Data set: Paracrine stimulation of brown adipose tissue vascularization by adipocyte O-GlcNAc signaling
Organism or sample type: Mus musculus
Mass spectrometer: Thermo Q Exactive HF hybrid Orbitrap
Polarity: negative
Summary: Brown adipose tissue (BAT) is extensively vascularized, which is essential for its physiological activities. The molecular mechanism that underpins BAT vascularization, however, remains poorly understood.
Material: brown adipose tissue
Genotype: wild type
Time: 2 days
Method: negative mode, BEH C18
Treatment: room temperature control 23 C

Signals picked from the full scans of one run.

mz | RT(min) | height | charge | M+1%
378.226 | 8.43 | 9.0e4 | 1 | 23
346.215 | 8.43 | 8.4e4 | 1 | 15
371.219 | 8.43 | 6.5e4 | - | -
104.954 | 8.43 | 5.2e4 | - | -
395.216 | 8.43 | 3.9e4 | - | -
373.234 | 8.43 | 3.7e4 | - | -
446.213 | 8.43 | 3.4e4 | - | -
99.006 | 8.43 | 2.5e4 | - | -
368.197 | 8.43 | 2.0e4 | - | -
115.021 | 8.43 | 1.9e4 | - | -
77.561 | 8.43 | 1.9e4 | - | -
116.921 | 8.43 | 1.7e4 | - | -
215.033 | 8.43 | 1.3e4 | - | -
418.273 | 8.43 | 1.2e4 | - | -
300.974 | 8.43 | 1.2e4 | - | -
110.976 | 8.45 | 2.3e5 | - | -
165.979 | 8.45 | 1.9e5 | 1 | 8
102.957 | 8.45 | 1.7e5 | - | -
180.973 | 8.45 | 1.1e5 | - | -
288.953 | 8.45 | 1.1e5 | - | -
220.965 | 8.45 | 8.6e4 | - | -
328.945 | 8.45 | 5.3e4 | - | -
356.940 | 8.45 | 5.1e4 | - | -
260.958 | 8.45 | 4.9e4 | - | -
381.226 | 8.45 | 2.9e4 | - | -
396.933 | 8.45 | 2.4e4 | - | -
348.231 | 8.45 | 2.4e4 | - | -
170.944 | 8.45 | 2.2e4 | - | -
232.987 | 8.45 | 1.9e4 | - | -
294.953 | 8.45 | 1.9e4 | - | -
556.268 | 8.45 | 1.7e4 | - | -
192.971 | 8.45 | 1.4e4 | - | -
138.988 | 8.45 | 1.4e4 | - | -
186.929 | 8.45 | 1.4e4 | - | -
159.986 | 8.45 | 1.3e4 | - | -
368.938 | 8.45 | 1.2e4 | - | -
180.034 | 8.45 | 1.2e4 | - | -
348.143 | 8.46 | 1.2e5 | 1 | 21
265.181 | 8.46 | 1.1e5 | - | -
331.153 | 8.46 | 6.5e4 | 1 | 17
350.247 | 8.46 | 2.5e4 | - | -
255.088 | 8.46 | 2.2e4 | - | -
456.344 | 8.46 | 1.5e4 | - | -
250.929 | 8.46 | 1.5e4 | - | -
492.915 | 8.46 | 1.3e4 | - | -
463.110 | 8.47 | 1.6e4 | - | -
321.124 | 8.47 | 1.2e4 | - | -
361.238 | 8.48 | 6.8e4 | 1 | 23
459.202 | 8.48 | 3.1e4 | - | -
305.176 | 8.48 | 2.9e4 | 1 | 21
255.196 | 8.48 | 2.5e4 | - | -
511.182 | 8.48 | 1.1e4 | - | -
269.212 | 8.49 | 2.2e5 | 1 | 15
337.199 | 8.49 | 1.3e4 | - | -
326.158 | 8.51 | 3.2e4 | - | -
635.285 | 8.51 | 1.3e4 | - | -
309.168 | 8.52 | 3.5e4 | - | -
256.192 | 8.52 | 2.1e4 | - | -
362.941 | 8.52 | 1.6e4 | - | -
360.275 | 8.52 | 1.9e5 | 1 | 18
350.247 | 8.52 | 9.2e4 | 1 | 18
291.196 | 8.52 | 6.4e4 | 1 | 20
307.191 | 8.52 | 4.4e4 | 1 | 16
377.266 | 8.52 | 3.5e4 | - | -
313.078 | 8.54 | 5.3e4 | - | -
424.247 | 8.54 | 2.8e4 | - | -
320.190 | 8.54 | 1.9e4 | - | -
91.022 | 8.54 | 1.4e4 | - | -
278.924 | 8.55 | 3.4e4 | - | -
115.997 | 8.55 | 1.7e4 | - | -
315.254 | 8.55 | 5.7e4 | 1 | 22
277.181 | 8.55 | 2.7e4 | - | -
283.137 | 8.57 | 1.4e5 | 1 | 17
243.196 | 8.57 | 8.5e4 | - | -
351.125 | 8.57 | 1.7e4 | - | -
325.906 | 8.57 | 1.2e4 | - | -
309.207 | 8.58 | 4.9e4 | 1 | 16
229.181 | 8.58 | 3.5e4 | - | -
94.925 | 8.58 | 2.5e4 | - | -
285.207 | 8.58 | 1.9e4 | - | -
336.231 | 8.58 | 1.6e4 | - | -
299.223 | 8.58 | 1.5e4 | - | -
346.260 | 8.58 | 1.3e4 | - | -
359.223 | 8.59 | 9.6e4 | 1 | 18
459.202 | 8.59 | 8.6e4 | 1 | 26
270.207 | 8.59 | 6.6e4 | 1 | 15
449.173 | 8.59 | 6.2e4 | 1 | 31
341.100 | 8.59 | 5.6e4 | - | -
361.200 | 8.59 | 3.7e4 | - | -
314.233 | 8.59 | 1.7e4 | - | -
429.187 | 8.59 | 1.5e4 | - | -
281.212 | 8.60 | 9.2e4 | 1 | 20
333.205 | 8.60 | 3.6e4 | - | -
286.238 | 8.60 | 2.0e4 | - | -
333.938 | 8.60 | 1.3e4 | - | -
403.210 | 8.61 | 8.8e4 | 1 | 18
363.215 | 8.61 | 3.4e4 | - | -
420.200 | 8.61 | 3.3e4 | - | -
371.199 | 8.61 | 3.3e4 | - | -
471.197 | 8.61 | 2.8e4 | - | -
